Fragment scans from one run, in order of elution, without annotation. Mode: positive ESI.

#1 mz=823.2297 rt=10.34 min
[(823.230 999) (821.571 117) (821.244 67) (820.222 95) (819.559 112) (819.229 256) (819.053 44) (818.900 128) (774.891 46) (774.544 45) (774.166 53) (769.847 57) (764.537 59) (99.082 54)]

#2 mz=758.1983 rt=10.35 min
[(756.181 143) (755.849 309) (755.591 107) (755.513 935) (755.181 999) (754.849 698) (754.500 141) (740.512 191) (734.839 140) (726.153 108) (621.412 200) (525.853 112) (447.295 162) (186.127 112)]

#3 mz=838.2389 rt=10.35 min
[(838.234 999) (836.239 100) (835.916 84) (835.267 93) (834.551 70) (834.223 91) (789.545 104) (775.193 69) (759.833 58) (740.490 64) (725.829 118) (725.497 88) (274.179 55) (173.078 122)]

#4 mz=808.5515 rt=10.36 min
[(808.553 999) (805.215 150) (804.887 156) (804.548 270) (804.220 141) (803.901 60) (789.535 57) (789.204 86) (760.197 54) (759.513 70) (755.517 69) (725.826 58) (460.812 59) (313.203 50)]

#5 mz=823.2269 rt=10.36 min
[(823.232 999) (821.581 222) (821.242 71) (820.563 57) (819.565 81) (819.217 146) (818.899 116) (808.561 64) (804.198 60) (803.874 79) (774.539 71) (774.196 94) (759.857 61) (296.990 54)]

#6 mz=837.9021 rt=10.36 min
[(837.902 999) (836.252 83) (835.916 79) (833.887 66) (833.578 61) (789.530 71) (759.850 74) (726.174 78) (725.834 104) (699.461 65) (583.378 64) (524.835 74) (409.270 98) (173.079 93)]

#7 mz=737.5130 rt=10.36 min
[(737.503 464) (735.842 549) (735.494 892) (735.162 772) (734.834 999) (563.379 317) (554.379 294) (447.292 419) (409.775 352) (409.266 455) (331.202 428) (233.178 428) (117.092 366) (115.074 294)]

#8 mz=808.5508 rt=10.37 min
[(808.554 999) (806.907 101) (806.570 193) (806.218 81) (806.080 63) (805.236 74) (805.044 65) (804.880 218) (804.550 605) (804.211 157) (789.535 101) (788.895 91) (759.848 134) (533.028 72)]

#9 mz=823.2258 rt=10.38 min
[(823.230 999) (821.573 160) (821.242 41) (820.551 58) (819.559 81) (819.223 141) (807.556 40) (804.207 39) (803.549 75) (774.863 45) (774.195 66) (737.495 41) (725.485 41) (175.134 45)]

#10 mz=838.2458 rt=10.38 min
[(838.234 999) (836.587 113) (836.253 72) (835.912 122) (835.297 66) (834.557 71) (789.188 60) (788.887 51) (766.142 58) (759.510 62) (725.828 58) (725.492 92) (525.350 74) (175.137 67)]

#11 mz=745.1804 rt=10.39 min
[(745.178 999) (743.521 88) (743.185 63) (742.510 45) (742.166 54) (741.850 113) (741.510 170) (741.171 149) (740.848 42) (726.160 78) (725.828 155) (725.500 157) (117.091 55) (99.082 46)]

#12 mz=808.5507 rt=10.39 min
[(808.555 999) (806.586 209) (805.208 104) (805.015 84) (804.869 133) (804.542 206) (804.208 217) (803.894 67) (789.536 77) (789.214 94) (726.496 74) (563.367 70) (366.227 64) (293.212 86)]

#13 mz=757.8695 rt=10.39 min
[(756.182 200) (756.033 203) (755.851 581) (755.529 774) (755.180 814) (754.853 999) (754.509 447) (740.507 240) (737.496 276) (725.492 207) (603.414 305) (505.329 222) (488.325 196) (117.089 203)]

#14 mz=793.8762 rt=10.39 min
[(793.872 804) (791.878 140) (790.782 135) (790.542 162) (790.252 220) (790.206 427) (789.875 999) (789.544 308) (789.212 119) (775.203 148) (774.879 119) (774.514 180) (774.202 293) (740.503 226)]

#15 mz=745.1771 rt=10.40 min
[(745.176 999) (743.505 85) (743.249 35) (743.191 74) (742.999 34) (742.515 41) (741.509 140) (741.179 111) (737.508 42) (726.162 80) (725.835 78) (725.497 42) (621.422 33) (438.790 32)]

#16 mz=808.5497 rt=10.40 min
[(808.558 999) (806.899 79) (806.570 73) (806.227 37) (805.552 57) (804.889 124) (804.565 130) (804.493 42) (804.218 50) (789.529 36) (789.207 50) (788.851 46) (760.527 37) (759.513 69)]

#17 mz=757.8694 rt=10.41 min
[(757.872 471) (755.520 670) (755.176 999) (754.845 912) (754.507 502) (754.186 238) (740.507 290) (735.486 303) (726.153 251) (525.357 259) (447.296 285) (431.284 337) (409.267 251) (186.125 311)]

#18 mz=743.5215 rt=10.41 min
[(741.844 68) (741.508 145) (741.171 275) (740.990 67) (740.839 632) (740.504 999) (740.170 772) (739.849 38) (739.742 38) (739.634 46) (725.827 76) (563.375 49) (467.809 45) (99.081 57)]

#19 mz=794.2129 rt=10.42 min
[(794.206 999) (792.547 165) (790.865 155) (790.546 332) (790.219 521) (789.882 189) (775.527 143) (775.200 126) (774.861 189) (774.525 204) (774.203 289) (740.817 138) (740.504 184) (737.507 153)]

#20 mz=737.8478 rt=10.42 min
[(735.832 491) (735.486 576) (735.151 999) (734.873 601) (734.832 897) (525.353 779) (496.336 694) (467.308 559) (438.292 466) (379.237 415) (351.224 559) (272.175 432) (175.132 534) (87.043 398)]

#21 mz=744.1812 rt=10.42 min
[(744.172 877) (741.508 310) (741.175 839) (740.997 94) (740.839 952) (740.506 999) (740.253 88) (740.174 515) (737.491 109) (725.829 129) (725.501 113) (496.342 88) (438.284 86) (175.136 91)]

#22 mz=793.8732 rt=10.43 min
[(793.875 999) (792.226 119) (790.550 192) (790.415 82) (790.206 282) (789.868 648) (789.541 359) (789.200 111) (775.181 88) (774.541 117) (774.197 141) (745.169 148) (744.842 175) (740.847 83)]

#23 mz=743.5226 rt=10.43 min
[(741.500 215) (741.180 323) (740.841 902) (740.734 87) (740.505 999) (740.178 759) (739.995 88) (725.824 186) (725.510 87) (525.336 62) (409.268 63) (313.204 63) (305.869 72) (99.080 71)]

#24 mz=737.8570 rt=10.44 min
[(735.835 453) (735.504 485) (735.164 999) (734.839 260) (563.379 346) (554.372 446) (505.330 253) (495.325 307) (438.288 253) (437.278 275) (302.206 293) (267.180 410) (233.174 328) (175.132 303)]

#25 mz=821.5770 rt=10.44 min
[(821.572 175) (819.240 298) (819.126 164) (818.893 472) (818.553 773) (818.216 695) (817.880 999) (817.512 209) (803.881 181) (774.521 209) (769.231 157) (725.842 390) (369.210 150) (267.188 150)]

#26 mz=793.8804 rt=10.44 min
[(793.878 999) (792.217 101) (791.890 127) (791.199 104) (790.540 77) (790.207 291) (790.055 56) (789.874 633) (789.578 104) (789.533 196) (774.863 61) (774.199 121) (745.515 59) (726.513 54)]

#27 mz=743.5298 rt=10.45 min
[(743.520 138) (741.850 62) (741.507 150) (741.173 399) (740.839 537) (740.508 999) (740.172 651) (726.175 69) (725.493 79) (621.404 62) (554.366 56) (380.250 62) (331.232 62) (267.177 103)]

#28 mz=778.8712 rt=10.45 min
[(778.867 156) (776.529 51) (776.055 50) (775.865 110) (775.533 224) (775.196 749) (774.865 999) (774.528 231) (760.188 45) (759.850 62) (759.510 103) (725.828 54) (725.500 73) (612.405 42)]

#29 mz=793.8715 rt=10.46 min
[(793.876 999) (792.226 59) (791.863 42) (791.557 39) (791.191 38) (790.199 119) (789.873 234) (789.685 32) (789.546 109) (774.524 61) (774.195 43) (740.178 36) (233.173 59) (117.090 42)]

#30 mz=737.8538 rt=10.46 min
[(735.832 372) (735.499 807) (735.163 999) (734.824 508) (692.721 372) (621.413 372) (496.333 367) (495.335 333) (467.818 339) (467.303 519) (447.298 378) (438.290 361) (228.818 327) (117.090 677)]

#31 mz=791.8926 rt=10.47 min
[(790.210 104) (789.875 652) (789.721 61) (789.541 846) (789.201 999) (788.996 43) (788.868 667) (788.527 113) (788.205 105) (760.856 42) (760.531 45) (745.191 77) (459.297 44) (429.273 53)]

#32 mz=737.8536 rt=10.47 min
[(735.492 795) (735.169 999) (734.825 448) (679.469 328) (525.342 396) (505.337 285) (496.832 350) (467.305 435) (380.247 360) (305.874 578) (286.857 324) (267.176 467) (247.835 311) (87.044 308)]

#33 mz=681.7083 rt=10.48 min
[(681.706 999) (678.184 198) (645.408 125) (605.392 97) (474.311 106) (464.296 81) (424.272 95) (423.777 81) (383.257 92) (382.755 86) (268.171 109) (222.146 92) (123.040 114) (82.948 89)]

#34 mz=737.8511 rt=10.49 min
[(736.165 481) (735.829 504) (735.163 999) (735.050 468) (734.824 950) (554.367 702) (496.331 549) (467.806 684) (467.305 734) (447.296 410) (409.262 932) (306.207 679) (273.191 562) (215.146 661)]

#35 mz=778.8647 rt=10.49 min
[(778.869 301) (776.197 42) (775.868 122) (775.539 269) (775.194 637) (774.864 999) (774.531 257) (760.196 44) (759.857 47) (759.528 102) (726.162 53) (725.494 66) (495.331 51) (467.823 40)]

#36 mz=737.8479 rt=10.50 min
[(735.839 516) (735.498 999) (583.391 581) (554.877 455) (496.326 840) (467.311 512) (439.288 503) (438.289 646) (409.772 455) (409.270 487) (389.252 487) (305.874 447) (186.124 378) (101.096 370)]
